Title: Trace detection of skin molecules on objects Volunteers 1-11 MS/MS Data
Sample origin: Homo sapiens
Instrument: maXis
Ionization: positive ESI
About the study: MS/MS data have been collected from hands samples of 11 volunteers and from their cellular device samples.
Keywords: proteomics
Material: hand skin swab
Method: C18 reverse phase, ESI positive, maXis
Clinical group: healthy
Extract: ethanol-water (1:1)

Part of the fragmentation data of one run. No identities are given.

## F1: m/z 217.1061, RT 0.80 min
strong (>30%): 111.046 157.082 217.107
medium (5-30%): 163.934 169.059 174.967 176.982 181.986 197.936 200.139

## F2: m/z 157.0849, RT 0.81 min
strong (>30%): 157.084
medium (5-30%): 97.957 104.110 106.992 129.096 133.979 134.994 140.982 143.982 154.999

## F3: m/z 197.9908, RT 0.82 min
strong (>30%): 135.992 158.002 174.974 174.996 176.012 185.044 187.130 196.136
medium (5-30%): 128.949 156.956

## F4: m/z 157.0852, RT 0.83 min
strong (>30%): 157.084
medium (5-30%): 124.996 126.958 133.979 142.984
weak (<5%): 139.099 143.065

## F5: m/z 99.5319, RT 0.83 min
strong (>30%): 88.024 97.027
medium (5-30%): 88.123

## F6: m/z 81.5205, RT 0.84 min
strong (>30%): 79.017 79.516

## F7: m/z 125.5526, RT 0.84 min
strong (>30%): 82.936 84.960 86.973 102.970 106.945 106.993 120.979 124.012

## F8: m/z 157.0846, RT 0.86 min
strong (>30%): 157.083
medium (5-30%): 93.073 117.932 125.002 129.967 131.956 133.978 146.976 148.999
weak (<5%): 132.957

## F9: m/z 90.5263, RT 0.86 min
strong (>30%): 79.017 79.522 88.022 88.521 90.523

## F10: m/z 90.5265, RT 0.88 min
strong (>30%): 79.017 88.022 90.525
medium (5-30%): 88.388

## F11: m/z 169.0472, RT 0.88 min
strong (>30%): 91.917 145.034 146.035 152.958 169.051

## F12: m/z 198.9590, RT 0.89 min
strong (>30%): 114.089 117.932 134.942 156.968 174.974 176.988 181.992 182.991 198.958
medium (5-30%): 141.053

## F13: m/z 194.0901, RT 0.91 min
strong (>30%): 129.983 135.054 137.054 144.962 161.964
medium (5-30%): 82.024 136.054 148.974 185.101 188.963

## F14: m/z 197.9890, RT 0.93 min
strong (>30%): 156.968 158.002 169.991 174.973 176.970
medium (5-30%): 134.945 135.938 156.951 158.966 158.993

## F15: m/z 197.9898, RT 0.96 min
strong (>30%): 97.101 156.973 158.969 162.936 174.970 180.957 184.117
medium (5-30%): 140.956 175.974 179.063

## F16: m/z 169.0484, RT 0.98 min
strong (>30%): 97.004 109.033 134.943 143.996 149.971 157.025 158.044

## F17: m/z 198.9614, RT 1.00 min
strong (>30%): 128.958 156.968 158.004 174.974 175.976
medium (5-30%): 134.011 161.056 176.020 176.981 185.066

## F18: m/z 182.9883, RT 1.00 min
strong (>30%): 97.967 101.966 112.959 113.966 117.990 123.044 141.956 144.023 150.955 163.962

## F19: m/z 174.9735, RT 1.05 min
strong (>30%): 106.990 135.054 150.015 152.034 157.999 161.933 164.979 172.022 174.974
medium (5-30%): 160.076

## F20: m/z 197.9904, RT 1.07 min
strong (>30%): 110.011 137.019 174.973 175.973
medium (5-30%): 84.957 137.058 156.966 157.959 158.966 192.990

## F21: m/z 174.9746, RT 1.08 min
strong (>30%): 115.959 135.005 149.110 150.064 156.968 158.001 158.958 159.983 165.058 174.973

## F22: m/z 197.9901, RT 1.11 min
strong (>30%): 99.084 110.017 146.030 146.966 155.985 156.967 158.972 174.972 184.101 197.988

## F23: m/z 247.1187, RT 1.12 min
strong (>30%): 135.054
medium (5-30%): 135.116 136.053 143.994 157.030 193.125 195.139 206.940 222.156
weak (<5%): 98.997

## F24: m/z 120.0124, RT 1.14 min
strong (>30%): 120.010
medium (5-30%): 96.994 97.026 99.032 99.046 113.891 115.004
weak (<5%): 100.908

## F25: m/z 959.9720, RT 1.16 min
strong (>30%): 767.271 959.973
medium (5-30%): 135.049 597.922 789.784 816.545 816.676 907.683 940.987 957.962

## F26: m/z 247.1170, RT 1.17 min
strong (>30%): 135.054 136.049
medium (5-30%): 135.074 177.822 186.994 229.222

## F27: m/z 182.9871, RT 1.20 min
strong (>30%): 97.967 121.102 133.951 139.082 141.958 159.968 161.991 165.084 172.967
medium (5-30%): 97.990

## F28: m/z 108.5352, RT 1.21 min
strong (>30%): 90.544 97.512 97.994 98.513
medium (5-30%): 88.513 98.606

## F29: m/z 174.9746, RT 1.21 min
strong (>30%): 128.960 138.054 156.962 157.954 158.007 174.971
medium (5-30%): 152.953 161.074

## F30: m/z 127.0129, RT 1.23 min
strong (>30%): 84.961 88.018 97.994 102.972 127.014

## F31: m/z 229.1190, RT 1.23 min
strong (>30%): 118.085 169.051 182.985 183.115 185.941 186.030 198.213 207.138 217.151 229.121

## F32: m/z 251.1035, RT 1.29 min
strong (>30%): 152.186 192.062 198.919 200.043 214.920 239.079
medium (5-30%): 205.760

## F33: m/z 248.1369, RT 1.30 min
strong (>30%): 134.915 135.053
medium (5-30%): 126.980 134.971 136.054 136.071 137.051 158.963 173.153 232.082

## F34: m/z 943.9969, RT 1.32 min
strong (>30%): 943.987
medium (5-30%): 188.086 277.253 522.228 658.802 660.825 715.913 733.926 807.348 821.207

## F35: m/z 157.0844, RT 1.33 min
strong (>30%): 106.962 106.991 124.978 133.977 157.084
medium (5-30%): 143.184

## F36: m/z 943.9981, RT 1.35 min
strong (>30%): 322.858 943.992
medium (5-30%): 631.155 638.712 643.390 798.619 858.008 883.082 901.970
weak (<5%): 301.144

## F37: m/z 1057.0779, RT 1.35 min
strong (>30%): 136.073 837.646 858.561 943.982
medium (5-30%): 137.072 140.067 321.926 821.658 944.108 945.998

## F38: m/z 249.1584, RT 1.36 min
strong (>30%): 95.092 135.055 136.074 137.077 207.011 208.008
medium (5-30%): 206.057 210.950 213.003 233.077

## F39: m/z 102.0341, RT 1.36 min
strong (>30%): 79.016 88.022 97.027
medium (5-30%): 79.065 87.080 91.029 100.033

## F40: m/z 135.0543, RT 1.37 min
strong (>30%): 110.036 130.835 135.052
medium (5-30%): 78.939 100.958 107.050

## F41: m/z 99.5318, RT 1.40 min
strong (>30%): 82.015 88.020

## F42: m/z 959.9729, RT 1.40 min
strong (>30%): 543.961 959.979
medium (5-30%): 355.919 609.877 719.281 719.985 738.087 757.235 927.469 957.988

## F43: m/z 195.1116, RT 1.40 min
strong (>30%): 100.037 135.054 172.103
medium (5-30%): 136.072

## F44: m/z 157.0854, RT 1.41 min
strong (>30%): 106.995 133.980 134.980 142.981 157.085
medium (5-30%): 96.971 125.013 143.975 144.974

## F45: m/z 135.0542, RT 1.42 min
strong (>30%): 135.052
medium (5-30%): 85.018 89.057 97.988 124.052 125.029 125.974
weak (<5%): 106.999 113.126 132.902

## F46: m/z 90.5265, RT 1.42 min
strong (>30%): 79.017 81.521 88.023
medium (5-30%): 84.551 88.521 90.523
weak (<5%): 88.061

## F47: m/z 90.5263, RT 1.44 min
strong (>30%): 78.900 79.018 88.024

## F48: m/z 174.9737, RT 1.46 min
strong (>30%): 131.039 132.009 134.996 136.075 158.008 158.958 170.063 174.976
medium (5-30%): 106.988 156.963

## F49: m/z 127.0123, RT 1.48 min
strong (>30%): 84.959 99.092 108.991 110.011
medium (5-30%): 124.041

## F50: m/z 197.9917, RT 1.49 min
strong (>30%): 174.972
medium (5-30%): 117.949 137.133 138.965 156.967 158.006 175.973 176.976 181.991 192.984

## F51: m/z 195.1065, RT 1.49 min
strong (>30%): 135.053 136.074
medium (5-30%): 82.026 131.970 137.084

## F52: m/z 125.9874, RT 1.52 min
strong (>30%): 84.959 88.950 93.015 97.990 101.008 102.976 108.987 114.029 117.938 124.050

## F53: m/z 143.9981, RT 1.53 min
strong (>30%): 84.959 122.023 126.991 134.943 143.998
medium (5-30%): 115.962 125.985 133.982 134.982 142.058

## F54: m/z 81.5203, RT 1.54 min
strong (>30%): 79.018

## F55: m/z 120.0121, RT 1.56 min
strong (>30%): 78.989 96.997 120.013

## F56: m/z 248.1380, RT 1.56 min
strong (>30%): 135.051 136.072 213.971 222.990 230.954
medium (5-30%): 135.126 136.895 198.959 206.977 220.942

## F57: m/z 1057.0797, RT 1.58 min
strong (>30%): 943.994 944.984
medium (5-30%): 104.882 117.927 136.075 137.075 154.084 827.609 852.708 945.973

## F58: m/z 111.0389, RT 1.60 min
strong (>30%): 79.017 88.024 96.006 97.008 97.028 99.027 100.036 111.037
medium (5-30%): 98.071

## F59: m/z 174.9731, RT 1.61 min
strong (>30%): 124.012 134.975 152.952 154.867 156.959 158.004 174.972
medium (5-30%): 118.059 134.994 158.960

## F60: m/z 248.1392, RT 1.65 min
strong (>30%): 136.075
medium (5-30%): 100.988 129.021 135.053 137.068 154.096 189.048 193.084 232.077 232.992

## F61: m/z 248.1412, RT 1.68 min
strong (>30%): 135.054 136.073 162.909
medium (5-30%): 83.031 122.080 137.070 183.069 190.992 219.184 226.987

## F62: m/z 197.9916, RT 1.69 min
strong (>30%): 84.990 134.943 151.040 156.964 158.960 162.940 174.974 176.018 176.982 181.158

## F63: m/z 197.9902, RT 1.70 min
strong (>30%): 169.985 174.971 176.010 188.122
medium (5-30%): 106.988 128.947 158.002 174.916 193.003 193.980

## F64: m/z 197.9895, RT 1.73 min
strong (>30%): 125.002 135.941 138.935 156.968 157.972 158.957 168.039 174.970 176.985 179.105

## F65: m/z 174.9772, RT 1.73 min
strong (>30%): 126.956 129.976 132.977 134.939 154.081 156.963 158.968

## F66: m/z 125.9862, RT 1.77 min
strong (>30%): 78.996 84.962 85.968 97.992 106.022 106.995 115.023 115.040 118.007

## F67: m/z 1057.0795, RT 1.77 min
strong (>30%): 650.803 943.989
medium (5-30%): 662.996 765.456 793.647 938.001 945.004 945.979 946.022 959.313

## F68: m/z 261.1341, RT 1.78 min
strong (>30%): 132.100 134.948 149.110 215.055 227.176 238.941 261.132
medium (5-30%): 190.942 196.983 222.186

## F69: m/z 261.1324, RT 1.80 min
strong (>30%): 261.128
medium (5-30%): 98.061 143.996 169.978 198.956 200.927 235.034 236.959 236.986 254.959

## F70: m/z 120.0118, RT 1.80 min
strong (>30%): 120.010
medium (5-30%): 78.982 96.131 96.993

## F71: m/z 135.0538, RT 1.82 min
strong (>30%): 135.053
medium (5-30%): 97.986 115.972 116.929 125.971

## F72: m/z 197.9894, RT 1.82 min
strong (>30%): 146.027 156.953 157.951 158.010 158.960 158.978 163.079 163.183 174.972 180.925

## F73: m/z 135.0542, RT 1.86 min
strong (>30%): 135.053
medium (5-30%): 102.968 106.996 112.012 124.998
weak (<5%): 126.170

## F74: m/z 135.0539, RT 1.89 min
strong (>30%): 135.053
medium (5-30%): 99.080 106.071 123.009 124.015 125.004

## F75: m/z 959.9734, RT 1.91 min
strong (>30%): 741.972 959.969
medium (5-30%): 210.070 421.865 707.197 725.605 732.651 800.712 873.875 912.641

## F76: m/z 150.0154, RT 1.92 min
strong (>30%): 110.011 118.007 128.020 132.006 146.030 150.014

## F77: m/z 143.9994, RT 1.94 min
strong (>30%): 84.961 104.011 122.022 125.987
medium (5-30%): 85.930

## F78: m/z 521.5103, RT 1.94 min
strong (>30%): 159.081 360.905 374.185 384.056 403.803 450.185 450.489 498.487 507.499 507.994

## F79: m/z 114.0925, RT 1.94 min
strong (>30%): 114.091
medium (5-30%): 86.061

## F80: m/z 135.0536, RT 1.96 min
strong (>30%): 135.053
medium (5-30%): 116.022

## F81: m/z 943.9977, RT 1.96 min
strong (>30%): 944.000
medium (5-30%): 639.341 773.793 805.390 817.281 829.637 844.268 866.120 874.463 931.920

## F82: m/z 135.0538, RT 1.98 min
strong (>30%): 135.053
medium (5-30%): 74.936 86.040 88.026 105.135 107.085 107.137 115.964

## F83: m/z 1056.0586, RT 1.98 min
strong (>30%): 132.902 320.999 549.463 757.388 809.990 873.869 897.157 935.062 944.001 944.067

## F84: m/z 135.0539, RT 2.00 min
strong (>30%): 88.031 106.993 135.054
medium (5-30%): 96.883 107.951 115.957 124.015 132.016

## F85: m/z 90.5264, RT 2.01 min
strong (>30%): 88.021
medium (5-30%): 89.023

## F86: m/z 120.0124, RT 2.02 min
strong (>30%): 76.288 105.535 120.011
medium (5-30%): 78.985 108.535
weak (<5%): 98.203

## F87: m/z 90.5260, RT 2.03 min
strong (>30%): 79.018 88.024
medium (5-30%): 82.021 88.059

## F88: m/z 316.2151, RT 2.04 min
strong (>30%): 86.066 144.996 149.058 176.097 177.101 216.122 237.069 261.891 265.943 277.065

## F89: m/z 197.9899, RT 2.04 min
strong (>30%): 106.990 111.970 115.940 146.974 156.953 156.976 174.971 176.073 181.158 193.128

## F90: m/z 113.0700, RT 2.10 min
strong (>30%): 86.031 86.058 90.017 103.029 113.070
medium (5-30%): 81.983 86.107 95.010 96.076

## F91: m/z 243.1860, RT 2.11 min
strong (>30%): 102.091 103.099 124.006 183.098 193.828 201.128 202.954 210.154 215.028 220.030

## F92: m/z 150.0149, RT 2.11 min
strong (>30%): 95.048 110.009 120.021 132.003 133.005 141.055 146.035 150.013

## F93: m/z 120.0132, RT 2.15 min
strong (>30%): 96.993 102.014 106.036 120.013
medium (5-30%): 116.949

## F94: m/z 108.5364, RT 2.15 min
strong (>30%): 88.508 98.510 106.686
medium (5-30%): 77.995

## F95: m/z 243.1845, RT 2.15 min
strong (>30%): 102.092 243.184
medium (5-30%): 83.092 86.094 103.101 123.110 198.154 201.150 212.148 239.941

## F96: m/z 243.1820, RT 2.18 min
strong (>30%): 243.183
medium (5-30%): 123.114 139.110 178.999 185.103 197.008 200.783 207.146 218.257 220.006

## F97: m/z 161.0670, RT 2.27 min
strong (>30%): 77.921 127.050 141.949 143.065 145.032 150.049

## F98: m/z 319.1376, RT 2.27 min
strong (>30%): 123.110 159.093 216.966 253.941 261.135 272.118 305.891 317.176 317.219 319.135

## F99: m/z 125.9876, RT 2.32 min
strong (>30%): 84.960 99.363
medium (5-30%): 85.810 102.966 123.548

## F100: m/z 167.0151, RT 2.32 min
strong (>30%): 84.959 92.062 102.966 125.988 128.031 143.995 156.048 162.017 165.051
medium (5-30%): 123.964

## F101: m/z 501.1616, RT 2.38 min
strong (>30%): 501.157
medium (5-30%): 115.045 174.887 262.116 377.960 396.708 463.953 464.908 472.474 489.211

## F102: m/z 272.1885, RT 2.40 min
strong (>30%): 272.185
medium (5-30%): 147.034 173.816 187.016 191.993 198.185 232.825 255.159

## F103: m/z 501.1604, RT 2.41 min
strong (>30%): 365.860 375.864 501.156
medium (5-30%): 191.027 302.920 334.202 400.078 406.104 436.142 479.350

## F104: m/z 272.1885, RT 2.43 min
strong (>30%): 123.120 160.076 272.188
medium (5-30%): 141.014 167.992 190.077 193.100 221.925 226.924 245.079

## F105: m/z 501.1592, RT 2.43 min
strong (>30%): 501.158
medium (5-30%): 129.102 151.069 175.116 323.226 363.198 388.892 431.486 476.724 498.271

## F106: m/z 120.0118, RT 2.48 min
strong (>30%): 108.036 120.011
medium (5-30%): 78.998 97.994

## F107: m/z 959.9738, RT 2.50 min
strong (>30%): 959.967
medium (5-30%): 135.008 406.268 572.515 722.704 724.780 834.989 838.078 846.309 864.744

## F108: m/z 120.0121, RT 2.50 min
strong (>30%): 120.009
medium (5-30%): 102.968

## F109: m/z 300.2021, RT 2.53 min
strong (>30%): 143.095 165.110 193.136 230.156 251.166 272.160 300.198
medium (5-30%): 144.080 206.145 250.158

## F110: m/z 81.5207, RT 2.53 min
strong (>30%): 79.018

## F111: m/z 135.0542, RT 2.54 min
strong (>30%): 135.051

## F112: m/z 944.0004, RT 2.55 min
strong (>30%): 107.970 177.090 649.418 658.160 699.285 699.696 701.701 732.591 744.997 901.988

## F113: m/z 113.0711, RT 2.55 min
strong (>30%): 86.059 110.036 113.067

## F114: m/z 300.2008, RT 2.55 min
strong (>30%): 123.077 137.142 143.093 193.137 216.117 227.137 250.152 272.170 290.058 300.198

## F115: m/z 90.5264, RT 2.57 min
strong (>30%): 79.020 82.017 88.024

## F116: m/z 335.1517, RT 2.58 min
strong (>30%): 317.145 335.150
medium (5-30%): 173.137 231.162 239.070 249.099 260.916 275.187 302.045 315.920

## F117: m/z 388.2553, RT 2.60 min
strong (>30%): 89.058 205.081 257.025 277.064 329.052 342.153 348.091 371.229 372.091 388.253

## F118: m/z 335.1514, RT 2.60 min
strong (>30%): 333.150 335.152
medium (5-30%): 131.048 159.021 195.095 229.099 298.086 313.161 314.021 317.144
